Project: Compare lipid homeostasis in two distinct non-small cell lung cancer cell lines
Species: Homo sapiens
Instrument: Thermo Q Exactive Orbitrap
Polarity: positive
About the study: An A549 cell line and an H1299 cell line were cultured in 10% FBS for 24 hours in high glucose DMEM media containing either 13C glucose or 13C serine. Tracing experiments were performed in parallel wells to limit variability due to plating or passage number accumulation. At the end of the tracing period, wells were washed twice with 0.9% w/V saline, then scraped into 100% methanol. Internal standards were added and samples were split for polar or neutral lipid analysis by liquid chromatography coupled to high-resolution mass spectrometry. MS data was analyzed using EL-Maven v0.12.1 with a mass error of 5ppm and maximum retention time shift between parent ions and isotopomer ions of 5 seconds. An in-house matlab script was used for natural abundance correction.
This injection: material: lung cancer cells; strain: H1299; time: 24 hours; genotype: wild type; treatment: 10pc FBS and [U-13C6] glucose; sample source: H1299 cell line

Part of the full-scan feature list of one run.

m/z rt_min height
615.6343 15.95 4.4e5
580.5971 15.95 4.3e5
610.6176 15.95 3.5e5
614.6309 15.95 3.5e5
595.5975 15.95 3.3e5
611.6209 15.96 5.9e5
574.5771 15.96 4.2e5
609.6142 15.96 4.1e5
575.5805 15.96 3.4e5
601.5875 15.98 6.0e5
613.6276 15.98 5.6e5
592.5879 15.98 3.8e5
874.7092 15.99 2.8e6
877.7192 15.99 2.4e6
873.7059 15.99 2.3e6
885.7458 15.99 9.0e5
886.7491 15.99 8.9e5
887.7525 15.99 8.9e5
668.6557 15.99 4.3e5
598.6079 15.99 4.3e5
896.6903 15.99 3.0e5
870.6959 16.00 2.8e6
874.6313 16.00 8.3e5
881.7324 16.00 8.2e5
884.7424 16.00 8.0e5
856.6621 16.00 6.4e5
891.7660 16.00 5.4e5
1500.4119 16.00 3.3e5
817.7173 16.03 8.6e5
683.6606 16.05 5.0e5
800.6986 16.05 3.1e5
671.6199 16.06 1.3e6
928.8123 16.06 1.0e6
878.6652 16.06 7.6e5
646.5775 16.06 3.9e5
680.6507 16.06 3.1e5
666.6032 16.07 7.5e5
669.6133 16.07 1.1e6
636.6295 16.07 7.9e5
681.6539 16.07 4.9e5
